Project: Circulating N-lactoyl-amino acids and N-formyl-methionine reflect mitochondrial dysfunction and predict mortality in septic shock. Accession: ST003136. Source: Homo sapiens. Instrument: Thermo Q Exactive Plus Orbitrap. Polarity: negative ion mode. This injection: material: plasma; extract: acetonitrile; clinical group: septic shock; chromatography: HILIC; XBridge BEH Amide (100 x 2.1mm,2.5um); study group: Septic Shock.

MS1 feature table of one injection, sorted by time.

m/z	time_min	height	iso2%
140.072	5.28	5.6e5	-
432.083	5.28	4.9e5	-
278.981	5.28	4.5e5	-
297.022	5.28	3.3e5	-
319.097	5.28	3.1e5	-
187.098	5.28	2.7e5	-
592.227	5.28	2.3e5	-
577.143	5.28	2.2e5	-
112.999	5.28	2.0e5	-
345.069	5.28	2.0e5	-
285.002	5.28	1.9e5	-
122.000	5.28	1.9e5	-
429.141	5.28	1.6e5	-
241.980	5.28	1.4e5	-
83.764	5.28	1.2e5	-
256.237	5.28	9.0e4	-
189.041	5.28	8.9e4	-
209.067	5.30	5.8e5	-
581.174	5.30	5.3e5	-
266.946	5.30	5.1e5	-
381.043	5.30	4.0e5	-
334.042	5.30	3.2e5	-
547.042	5.30	2.6e5	-
266.013	5.30	2.5e5	-
239.092	5.30	1.7e5	-
246.099	5.30	1.5e5	-
266.071	5.30	1.5e5	-
143.071	5.30	1.0e5	-
136.040	5.30	9.1e4	-
100.004	5.30	8.4e4	-
252.018	5.32	1.3e6	-
211.028	5.32	9.0e5	-
190.018	5.32	8.8e5	-
249.024	5.32	5.6e5	-
191.020	5.32	5.0e5	-
333.069	5.32	4.8e5	-
353.090	5.32	3.7e5	-
293.114	5.32	2.6e5	-
153.001	5.32	2.1e5	-
419.067	5.32	1.6e5	-
